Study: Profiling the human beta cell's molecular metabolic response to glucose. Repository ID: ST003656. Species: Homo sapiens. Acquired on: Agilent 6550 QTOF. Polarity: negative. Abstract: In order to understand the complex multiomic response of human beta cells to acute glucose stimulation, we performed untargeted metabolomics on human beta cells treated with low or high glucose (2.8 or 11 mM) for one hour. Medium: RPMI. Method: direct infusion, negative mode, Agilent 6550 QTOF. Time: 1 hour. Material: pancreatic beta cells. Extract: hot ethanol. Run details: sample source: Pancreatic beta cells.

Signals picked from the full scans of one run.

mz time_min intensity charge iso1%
186.952 0.13 1.0e6 - -
238.095 0.13 8.1e5 - -
312.916 0.13 8.1e5 - -
228.940 0.13 6.0e5 - -
438.880 0.13 6.0e5 - -
270.928 0.13 5.3e5 - -
354.904 0.13 4.9e5 - -
396.892 0.13 4.4e5 - -
237.169 0.13 4.1e5 - -
564.845 0.13 4.1e5 - -
239.088 0.13 3.9e5 1 10
612.343 0.13 3.8e5 1 34
580.815 0.13 3.3e5 - -
480.868 0.13 2.3e5 - -
259.073 0.13 1.7e5 - -
279.079 0.13 1.7e5 - -
60.987 0.13 1.5e5 - -
522.856 0.13 1.5e5 - -
706.779 0.13 1.1e5 - -
582.812 0.13 9.6e4 - -
538.827 0.13 8.6e4 - -
242.080 0.13 6.4e4 - -
321.067 0.13 5.5e4 - -
564.343 0.13 3.7e4 - -
722.511 0.13 3.7e4 1 45
798.581 0.13 3.6e4 1 54
257.057 0.13 3.6e4 - -
497.171 0.13 3.1e4 - -
796.562 0.13 3.1e4 - -
132.923 0.13 2.5e4 - -
824.594 0.13 2.4e4 - -
170.833 0.13 2.3e4 - -
778.574 0.13 2.2e4 - -
410.227 0.14 1.5e6 - -
412.221 0.14 1.4e6 1 44
411.226 0.14 1.3e6 - -
410.323 0.14 3.8e5 - -
454.851 0.14 3.6e5 - -
410.299 0.14 2.7e5 - -
412.863 0.14 2.1e5 - -
596.786 0.14 2.0e5 - -
215.033 0.14 1.7e5 - -
344.857 0.14 1.7e5 - -
612.756 0.14 1.6e5 - -
614.753 0.14 1.5e5 - -
302.869 0.14 1.3e5 - -
472.818 0.14 1.3e5 - -
598.782 0.14 1.2e5 - -
330.883 0.14 1.2e5 - -
456.848 0.14 1.1e5 - -
346.854 0.14 1.0e5 - -
304.866 0.14 9.3e4 - -
496.839 0.14 8.9e4 - -
722.750 0.14 8.6e4 - -
885.548 0.14 6.8e4 1 56
174.041 0.14 6.6e4 - -
128.035 0.14 6.5e4 - -
217.030 0.14 6.0e4 - -
756.688 0.14 5.7e4 - -
337.038 0.14 5.5e4 - -
414.859 0.14 5.3e4 - -
901.363 0.14 5.0e4 1 54
772.658 0.14 4.9e4 - -
490.785 0.14 4.7e4 - -
430.830 0.14 4.5e4 - -
820.562 0.14 4.2e4 1 44
794.545 0.14 4.2e4 1 49
124.007 0.14 3.6e4 - -
306.076 0.14 3.2e4 - -
748.525 0.14 3.2e4 1 46
421.014 0.14 3.1e4 - -
766.535 0.14 3.0e4 - -
379.026 0.14 2.8e4 - -
758.685 0.14 2.8e4 - -
737.534 0.14 2.7e4 - -
514.806 0.14 2.7e4 - -
914.593 0.14 2.6e4 - -
750.539 0.14 2.4e4 - -
394.996 0.14 2.4e4 - -
436.984 0.14 2.4e4 - -
883.533 0.14 2.2e4 - -
818.541 0.14 2.2e4 - -
160.842 0.14 2.2e4 - -
862.553 0.14 2.1e4 - -
844.561 0.14 2.1e4 - -
846.581 0.14 2.0e4 - -
137.033 0.14 2.0e4 - -
460.196 0.14 1.9e4 - -
348.851 0.14 1.8e4 - -
646.694 0.16 1.8e5 - -
362.824 0.16 1.5e5 - -
504.759 0.16 1.4e5 - -
502.762 0.16 1.1e5 - -
318.839 0.16 1.1e5 - -
644.697 0.16 1.1e5 - -
320.836 0.16 1.1e5 - -
390.239 0.16 1.0e5 1 24
402.815 0.16 8.6e4 - -
404.812 0.16 7.5e4 - -
506.756 0.16 6.6e4 - -
435.957 0.16 4.4e4 - -
364.821 0.16 4.4e4 - -
562.717 0.16 3.9e4 - -
650.688 0.16 3.8e4 - -
322.833 0.16 3.6e4 - -
462.771 0.16 3.3e4 - -
546.747 0.16 2.8e4 - -
406.809 0.16 2.7e4 - -
792.529 0.16 2.7e4 1 49
460.774 0.16 2.6e4 - -
249.080 0.16 2.6e4 - -
452.954 0.16 2.4e4 - -
560.720 0.16 2.1e4 - -
804.595 0.16 1.9e4 - -
664.661 0.17 1.4e5 - -
336.807 0.17 1.2e5 - -
520.729 0.17 1.1e5 - -
334.809 0.17 9.6e4 - -
522.726 0.17 7.4e4 - -
432.203 0.17 5.2e4 1 28
422.779 0.17 3.8e4 - -
355.005 0.17 3.8e4 - -
278.848 0.17 3.8e4 - -
276.851 0.17 3.6e4 - -
596.655 0.17 3.4e4 - -
476.744 0.17 3.1e4 - -
580.685 0.17 2.6e4 - -
382.788 0.17 2.0e4 - -
295.050 0.18 6.6e5 1 11
252.831 0.18 5.3e5 - -
254.827 0.18 2.7e5 - -
234.863 0.18 2.1e5 - -
236.860 0.18 2.1e5 - -
378.795 0.18 1.8e5 - -
694.605 0.18 1.5e5 - -
150.887 0.18 1.4e5 - -
376.798 0.18 1.4e5 - -
328.756 0.18 1.2e5 - -
712.573 0.18 1.2e5 - -
412.732 0.18 1.1e5 - -
392.768 0.18 1.1e5 - -
500.635 0.18 1.0e5 - -
504.629 0.18 9.5e4 - -
710.576 0.18 8.9e4 - -
354.774 0.18 8.8e4 - -
728.543 0.18 8.3e4 - -
536.700 0.18 7.9e4 - -
372.741 0.18 7.9e4 - -
421.142 0.18 7.8e4 1 25
796.419 0.18 7.8e4 - -
238.857 0.18 6.7e4 - -
730.541 0.18 6.6e4 - -
310.789 0.18 6.6e4 - -
428.703 0.18 6.4e4 - -
538.697 0.18 6.2e4 - -
746.511 0.18 5.9e4 - -
256.824 0.18 5.7e4 - -
353.008 0.18 5.6e4 - -
618.549 0.18 5.6e4 - -
292.821 0.18 5.5e4 - -
330.753 0.18 5.3e4 - -
454.720 0.18 5.3e4 - -
486.661 0.18 4.9e4 - -
470.691 0.18 4.9e4 - -
410.966 0.18 4.8e4 - -
552.670 0.18 4.8e4 - -
412.964 0.18 4.7e4 - -
554.667 0.18 4.7e4 - -
762.481 0.18 4.6e4 - -
154.881 0.18 4.5e4 - -
510.682 0.18 4.4e4 - -
312.786 0.18 4.3e4 - -
678.504 0.18 4.2e4 - -
700.596 0.18 4.0e4 - -
732.537 0.18 3.7e4 - -
578.688 0.18 3.7e4 - -
498.637 0.18 3.6e4 - -
544.620 0.18 3.6e4 - -
430.700 0.18 3.5e4 - -
398.759 0.18 3.5e4 - -
570.638 0.18 3.5e4 - -
748.516 0.18 3.5e4 - -
594.658 0.18 3.4e4 - -
556.596 0.18 3.3e4 - -
616.551 0.18 3.2e4 - -
764.479 0.18 3.2e4 - -
492.715 0.18 3.1e4 - -
568.641 0.18 3.0e4 - -
382.721 0.18 2.8e4 - -
684.625 0.18 2.7e4 - -
570.869 0.18 2.6e4 - -
472.919 0.18 2.6e4 - -
540.694 0.18 2.5e4 - -
758.488 0.18 2.5e4 - -
556.664 0.18 2.5e4 - -
466.697 0.18 2.5e4 - -
313.191 0.18 2.4e4 - -
686.555 0.18 2.4e4 - -
602.578 0.18 2.4e4 - -
528.881 0.18 2.4e4 - -
